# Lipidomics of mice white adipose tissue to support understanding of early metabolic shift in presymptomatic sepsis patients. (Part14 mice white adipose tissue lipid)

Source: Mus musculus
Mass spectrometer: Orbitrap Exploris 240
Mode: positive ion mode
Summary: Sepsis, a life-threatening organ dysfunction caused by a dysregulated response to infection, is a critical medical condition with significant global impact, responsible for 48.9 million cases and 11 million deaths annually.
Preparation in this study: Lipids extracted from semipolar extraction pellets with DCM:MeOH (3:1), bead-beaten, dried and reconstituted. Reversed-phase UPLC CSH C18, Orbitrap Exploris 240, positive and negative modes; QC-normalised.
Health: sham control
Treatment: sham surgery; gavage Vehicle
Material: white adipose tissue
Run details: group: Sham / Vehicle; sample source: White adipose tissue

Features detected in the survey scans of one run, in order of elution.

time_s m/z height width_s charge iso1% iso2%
353 662.511 1.4e6 8 1 43 -
353 325.237 1.3e6 6 1 24 -
353 617.417 9.3e5 6 1 44 -
354 514.483 5.4e6 6 1 37 7
354 556.530 4.2e6 7 1 36 9
354 535.412 3.6e6 7 1 34 10
354 497.457 3.5e6 5 1 39 9
354 451.415 1.3e6 6 1 25 -
354 540.499 7.4e5 7 1 44 -
355 461.436 2.6e6 6 1 35 -
355 792.554 2.2e6 7 1 56 17
355 459.420 1.4e6 10 1 32 -
357 726.567 3.7e6 5 1 47 17
357 675.460 2.8e6 5 1 46 -
357 764.583 2.2e6 14 1 48 15
357 691.433 1.3e6 5 1 36 -
357 752.558 1.1e6 9 1 50 -
357 698.536 2.1e6 5 1 46 13
358 790.212 1.1e6 6 - - -
358 692.522 1.1e6 7 1 37 15
358 791.213 9.3e5 5 - - -
358 792.209 7.7e5 5 1 56 21
359 593.158 2.9e6 6 1 60 40
359 243.159 1.4e6 9 - - -
360 519.345 1.1e6 8 1 34 -
361 622.504 6.0e6 7 1 37 -
361 678.567 3.9e6 7 1 51 -
361 764.557 2.3e6 7 1 50 12
361 503.371 1.9e6 9 1 33 -
361 498.416 1.7e6 9 - - -
362 702.568 4.1e6 5 1 50 -
362 627.460 1.8e6 7 1 44 -
362 667.434 1.0e6 5 1 44 -
363 674.536 2.8e6 5 1 46 -
363 650.535 2.6e6 8 1 45 -
363 651.460 2.5e6 5 1 49 -
363 670.480 1.7e6 6 1 35 -
363 654.566 1.4e6 7 1 42 12
363 603.460 1.0e6 10 1 43 12
363 676.552 9.5e5 7 1 55 -
363 656.525 9.3e5 7 1 43 -
363 655.491 8.1e5 10 1 44 -
363 598.504 1.9e6 8 1 49 -
363 508.473 1.5e6 9 1 45 -
363 485.397 1.1e6 6 1 33 -
364 480.441 2.4e6 6 1 40 -
364 536.504 1.5e6 9 - - -
364 685.187 3.1e6 6 - - -
364 686.186 2.4e6 8 - - -
364 580.457 2.3e6 7 1 39 -
364 595.136 2.1e6 6 1 52 56
364 499.414 1.4e6 7 1 31 -
365 702.214 5.5e6 6 1 68 47
365 688.526 3.8e6 7 1 44 11
365 477.430 3.5e6 6 1 30 -
365 687.185 1.8e6 5 1 46 -
365 788.521 1.3e6 7 1 64 -
366 664.526 4.2e6 7 1 45 -
366 790.597 9.1e5 5 1 66 -
366 742.537 6.7e6 7 1 49 14
366 631.493 2.5e6 6 1 57 -
366 788.560 8.9e5 18 - - -
367 652.551 3.4e6 8 1 48 -
367 832.585 2.9e6 6 1 32 18
367 601.444 2.5e6 7 1 41 -
367 738.506 2.1e6 6 1 63 -
367 617.418 9.7e5 8 - - -
367 238.099 9.0e5 106 - - -
367 357.067 7.9e5 8 - - -
368 891.277 3.0e6 7 - - -
368 359.029 2.7e6 7 1 33 -
368 629.475 2.6e6 6 1 51 -
368 877.262 2.1e6 8 - - -
368 325.237 1.6e6 5 - - -
368 429.089 1.3e6 5 - - -
368 225.043 1.2e6 7 - - -
368 640.494 1.1e6 6 - - -
368 227.022 7.9e5 6 - - -
368 463.131 7.7e5 5 - - -
368 654.479 7.6e5 16 - - -
368 816.215 5.7e6 7 - - -
368 851.360 5.0e6 7 1 75 39
368 851.335 3.6e6 7 - - -
368 851.166 3.5e6 7 1 80 44
368 857.199 3.2e6 6 1 55 41
368 371.101 1.9e6 7 - - -
368 866.265 1.4e6 7 - - -
368 281.051 1.2e6 5 - - -
368 835.231 9.8e5 5 - - -
369 355.070 5.3e6 7 1 28 -
369 817.213 5.0e6 7 1 63 -
369 203.086 3.3e6 5 - - -
369 680.583 2.9e6 7 1 44 -
369 856.207 2.8e6 7 - - -
369 285.010 2.3e6 4 - - -
369 268.978 2.0e6 5 - - -
369 212.566 1.5e6 7 - - -
369 645.448 1.2e6 7 - - -
369 212.816 9.0e5 7 - - -
369 227.451 7.9e5 7 - - -
370 299.062 3.4e6 6 1 15 -
370 411.383 2.3e6 7 - - -
370 740.550 2.0e6 8 1 51 -
370 445.120 2.0e6 7 1 40 -
370 308.026 1.1e6 7 - - -
370 912.198 1.1e6 7 - - -
370 612.519 1.0e6 7 - - -
370 297.082 9.6e5 2 - - -
370 775.566 8.3e5 5 - - -
370 213.065 8.3e5 7 - - -
370 774.562 8.3e5 6 - - -
370 671.485 7.6e5 7 - - -
370 223.064 9.4e5 7 - - -
371 864.266 1.9e6 7 1 64 -
371 867.264 9.6e5 6 - - -
372 850.336 3.1e6 2 - - -
373 704.582 1.5e6 7 1 63 -
373 672.520 1.3e6 6 - - -
373 742.479 7.5e5 7 1 45 -
374 573.413 5.8e6 7 1 36 -
374 589.387 3.5e6 7 1 39 12
374 529.498 2.0e6 5 1 37 -
374 634.504 1.6e6 7 1 41 -
374 564.251 1.3e6 5 1 46 30
374 461.435 1.1e6 7 - - -
374 611.508 9.5e5 10 - - -
374 690.569 7.7e5 5 - - -
374 648.520 4.7e6 7 1 44 -
374 653.475 1.7e6 9 - - -
374 708.496 1.2e6 12 1 50 -
374 598.503 1.1e6 9 1 49 -
374 676.552 8.6e5 9 - - -
375 519.139 8.0e5 12 - - -
376 449.399 1.8e6 6 1 29 -
376 610.504 2.5e6 10 - - -
376 582.473 2.2e6 7 1 38 -
377 395.388 4.5e6 5 1 27 4
377 413.400 1.4e6 5 1 35 -
377 435.382 1.3e6 6 1 36 -
377 579.106 8.2e5 5 - - -
378 730.245 5.9e6 4 1 70 50
378 723.143 2.0e6 6 1 63 54
378 744.260 1.9e6 7 1 64 51
378 707.169 1.1e6 5 1 53 45
378 890.575 8.6e5 6 1 63 -
378 563.074 8.4e5 6 1 58 36
378 615.459 8.2e5 7 1 58 -
379 433.365 2.3e6 6 1 28 -
379 470.457 7.6e5 6 1 36 -
379 698.499 6.2e6 6 1 50 13
379 754.562 5.3e6 6 1 53 -
379 836.199 4.4e6 6 - - -
379 837.200 4.0e6 6 1 77 42
379 819.172 1.2e6 7 1 62 57
379 563.465 9.3e5 6 1 40 -
379 655.491 9.0e5 13 1 40 -
379 484.472 8.3e5 6 1 36 -
379 726.531 7.2e5 6 1 53 -
380 912.197 1.5e6 7 1 78 78
381 790.573 3.0e6 10 1 52 -
381 526.483 2.4e6 6 1 38 -
381 456.441 8.7e5 7 - - -
381 584.488 7.2e5 10 1 61 -
381 237.185 5.1e6 6 1 20 -
381 650.536 4.0e6 10 1 44 -
381 508.472 3.8e6 6 1 37 -
381 627.460 3.8e6 6 1 45 -
381 664.553 1.5e6 9 1 49 -
381 548.465 1.3e6 6 1 29 -
381 643.433 1.3e6 6 1 44 -
381 706.598 9.0e5 12 - - -
381 273.258 8.7e5 6 1 19 -
381 538.447 7.7e5 6 1 41 -
382 572.504 4.4e6 6 1 42 9
382 549.428 2.8e6 5 1 37 9
382 586.520 2.3e6 6 1 44 10
382 601.444 1.3e6 7 1 36 -
382 565.402 1.2e6 6 1 40 16
383 714.506 8.3e5 7 1 38 -
383 702.567 4.3e6 5 1 48 -
383 651.460 2.6e6 6 1 45 -
383 620.465 2.4e6 8 1 37 -
383 667.434 9.0e5 6 1 59 -
384 674.536 2.6e6 6 1 55 -
384 688.554 8.9e5 5 1 50 -
385 381.336 4.7e6 10 1 29 4
385 505.386 4.0e6 10 1 32 6
385 493.425 3.5e6 7 1 36 6
385 500.433 3.3e6 10 1 34 7
385 510.452 2.5e6 6 1 34 -
385 680.581 2.4e6 9 1 47 10
385 483.404 2.0e6 12 1 35 -
385 515.407 1.9e6 6 1 37 -
385 566.514 1.9e6 7 1 43 8
385 692.583 1.6e6 7 1 48 -
385 521.360 1.5e6 9 1 34 10
385 629.475 1.5e6 7 1 37 -
385 542.478 1.2e6 9 1 40 -
385 552.499 1.0e6 6 1 31 -
385 433.404 9.2e5 7 1 38 -
386 528.463 2.1e6 10 1 32 -
386 538.483 1.9e6 7 1 34 -
386 556.494 1.4e6 16 - - -
386 243.159 1.2e6 8 1 14 -
386 641.475 9.8e5 7 - - -
386 510.488 7.7e5 8 1 35 -
387 437.399 2.6e6 11 1 29 -
387 666.567 1.2e6 9 - - -
387 459.381 9.4e5 11 1 28 -
387 450.431 8.7e5 6 1 31 -
387 626.216 5.3e6 10 1 60 38
387 643.490 1.2e6 6 - - -
387 760.200 1.1e6 5 1 68 59
387 694.597 9.0e5 7 1 42 -
388 629.217 8.6e5 8 - - -
389 740.557 4.9e6 14 1 47 -
389 271.190 1.1e6 6 1 19 -
390 515.386 5.8e6 6 1 35 7
390 520.472 1.6e6 7 1 34 -
391 257.247 2.3e6 6 1 20 -
391 239.237 2.0e6 7 1 16 -
391 612.556 8.9e5 7 - - -
391 632.525 8.5e5 8 1 39 -
391 723.143 5.0e6 6 1 67 53
392 707.169 5.1e6 7 1 68 50
392 221.190 1.9e6 7 1 20 -
392 341.269 9.5e5 6 1 29 -
392 716.229 7.9e5 6 - - -
392 689.184 7.2e5 6 - - -
392 685.187 6.4e6 6 1 63 52
392 651.145 2.2e6 6 1 63 -
392 758.277 2.0e6 6 - - -
392 313.274 1.6e6 6 1 18 -
392 561.449 1.6e6 8 - - -
392 759.278 1.6e6 6 1 64 39
392 728.230 1.4e6 7 - - -
392 729.230 1.2e6 6 - - -
392 584.525 8.1e5 8 - - -
393 744.261 5.2e6 8 1 70 53
393 563.074 2.3e6 7 1 47 37
393 461.435 2.0e6 7 1 34 -
393 579.106 1.8e6 6 1 57 47
394 759.591 5.5e6 4 1 53 16
394 369.352 3.4e6 12 1 26 -
394 742.563 1.9e6 5 1 41 -
394 533.454 1.1e6 8 1 32 -
394 615.403 9.5e5 6 1 57 -
394 615.460 7.9e5 9 - - -
394 599.429 2.7e6 5 1 34 -
394 570.547 2.6e6 5 1 45 -
394 684.523 2.6e6 7 1 45 16
394 670.176 2.5e6 6 1 39 -
394 634.504 1.5e6 7 1 42 -
394 688.185 1.3e6 7 - - -
394 589.480 1.3e6 4 - - -
394 493.462 1.2e6 8 - - -
394 653.144 1.1e6 7 - - -
394 623.507 1.1e6 5 - - -
394 203.086 9.0e5 21 - - -
394 569.461 8.9e5 6 - - -
394 501.428 7.8e5 3 - - -
394 655.194 7.7e5 6 1 59 47
395 672.520 3.9e6 6 1 47 -
395 698.536 2.8e6 5 1 47 -
395 764.522 2.4e6 13 1 49 -
395 832.585 2.1e6 11 1 49 -
395 425.399 1.8e6 6 1 27 -
395 757.647 7.8e5 5 - - -
396 794.569 3.3e6 10 1 53 -
396 590.478 2.6e6 5 1 35 -
396 571.434 1.6e6 6 1 52 -
396 595.433 1.3e6 5 1 43 -
396 664.552 1.3e6 8 - - -
396 688.491 1.2e6 6 1 45 -
396 397.754 1.1e6 5 2 37 -
396 882.600 1.1e6 6 1 63 -
396 524.431 9.4e5 10 - - -
396 738.507 7.2e5 12 1 65 -
396 764.559 6.5e6 8 1 46 -
396 688.527 5.4e6 9 1 37 -
396 778.534 3.3e6 7 1 45 -
396 776.559 3.2e6 6 1 54 17
396 566.478 3.0e6 6 1 37 -
396 692.583 2.3e6 7 - - -
396 700.551 2.1e6 5 1 47 -
396 720.495 1.1e6 7 1 43 -
396 790.536 1.0e6 6 1 45 -
396 550.483 9.6e5 5 1 44 -
397 730.538 2.5e6 8 1 45 -
397 778.230 1.3e6 3 - - -
397 734.567 1.3e6 6 1 44 -
397 295.227 1.1e6 7 1 22 -
397 628.195 8.0e5 31 1 59 35
397 342.717 7.8e5 3 - - -
397 379.014 7.7e5 4 - - -
397 568.492 7.4e5 6 - - -
398 706.538 3.5e6 6 1 39 12
398 780.552 1.7e6 8 1 52 -
398 641.475 1.3e6 11 - - -
398 700.491 1.1e6 5 1 41 -
398 534.488 4.3e6 6 1 37 -
398 552.499 3.9e6 6 1 36 8
398 616.494 3.4e6 5 1 39 9
398 584.466 3.0e6 7 1 46 -
398 574.480 2.5e6 5 1 32 -
398 621.448 1.6e6 7 1 38 -
398 722.569 1.4e6 5 1 42 31
398 708.496 1.2e6 6 1 47 -
398 529.423 1.1e6 11 - - -
398 684.493 1.1e6 5 1 38 -
398 693.587 1.1e6 8 - - -
398 670.480 1.0e6 7 1 51 -
398 736.579 9.8e5 10 1 52 -
398 728.606 7.3e5 4 1 42 -
399 524.468 2.3e6 8 1 44 -
399 904.591 1.2e6 6 1 57 -
399 371.264 1.1e6 5 2 64 -
399 589.422 1.1e6 6 1 39 -
399 715.469 9.0e5 5 2 67 -
399 658.541 8.0e5 6 1 34 -
399 367.725 7.6e5 5 2 42 -
400 459.420 8.7e5 5 - - -
400 804.552 8.2e5 5 1 75 -
400 750.565 6.5e6 7 1 45 13
400 454.425 2.6e6 7 1 39 -
400 719.009 1.2e6 5 2 54 -
400 463.415 1.1e6 12 - - -
400 507.441 1.0e6 10 1 38 -
400 598.505 1.0e6 8 1 43 -
400 491.407 9.4e5 5 1 42 -
400 419.388 8.8e5 14 - - -
401 725.557 1.6e6 8 - - -
401 678.538 7.7e5 9 - - -
402 716.557 4.5e6 22 1 39 10
402 437.399 2.9e6 8 1 30 -
402 1391.985 1.9e6 5 1 86 39
402 718.478 1.7e6 8 1 32 -
402 714.507 1.5e6 11 1 49 -
402 654.530 8.5e5 14 1 55 -
402 584.490 3.9e6 7 1 35 -
402 433.404 3.3e6 6 1 40 -
402 499.412 2.7e6 5 1 30 -
402 239.237 2.0e6 7 1 15 -
402 878.575 1.4e6 8 1 51 22
402 1399.064 9.0e5 5 1 98 40
402 1000.268 8.8e5 6 1 85 80
402 468.441 8.4e5 7 1 30 -
402 659.491 8.1e5 8 2 84 -
403 618.473 1.6e6 7 - - -
403 587.465 1.6e6 7 1 37 -
403 612.519 9.0e5 18 1 37 -
403 365.341 8.0e5 6 - - -
403 515.386 7.4e5 6 1 30 -
404 640.548 3.4e6 10 1 38 -
404 928.591 1.6e6 7 1 62 21
404 645.505 1.4e6 6 1 56 -
404 367.284 8.6e5 6 - - -
404 912.197 2.9e6 14 1 92 74
404 837.200 2.1e6 5 1 74 37
404 582.509 2.0e6 7 1 46 -
404 682.526 1.4e6 14 1 47 -
404 339.289 1.2e6 7 1 30 -
404 421.404 1.0e6 8 1 39 -
404 439.415 9.6e5 15 - - -
404 562.447 8.2e5 8 - - -
405 836.199 2.2e6 7 - - -
406 698.536 3.8e6 7 1 48 -
406 659.463 1.7e6 7 1 40 -
406 740.522 1.6e6 8 1 59 -
406 721.585 8.9e5 10 - - -
406 383.316 8.7e5 6 - - -
407 652.551 4.4e6 7 1 48 -
407 586.505 1.0e6 8 - - -
407 632.525 9.3e5 8 1 57 23
407 640.231 7.6e5 7 1 52 44
407 599.428 5.1e6 8 1 39 -
407 643.491 4.6e6 8 1 44 -
407 615.402 3.1e6 7 1 34 13
407 754.600 9.3e5 5 1 55 -
407 844.525 8.1e5 5 1 52 -
408 622.504 6.0e6 5 1 39 -
408 666.567 5.7e6 5 1 42 13
408 828.551 3.7e6 7 1 49 17
408 680.584 2.6e6 5 1 50 14
408 657.506 1.5e6 7 1 50 -
408 708.612 1.2e6 6 1 55 -
408 726.566 1.0e6 5 1 43 -
408 684.522 9.3e5 8 1 50 -
408 620.489 7.2e5 7 - - -
409 610.505 2.5e6 18 1 40 -
409 770.569 1.4e6 11 1 51 -
410 650.536 6.2e6 11 1 42 -
412 454.426 2.3e6 7 1 30 -
412 655.491 1.5e6 7 1 39 -
412 748.527 1.3e6 8 1 44 -
412 657.449 1.2e6 7 1 43 -
412 968.259 8.6e5 8 1 92 96
413 459.420 5.2e6 9 - - -
413 692.583 5.0e6 7 1 45 -
413 550.519 3.5e6 9 - - -
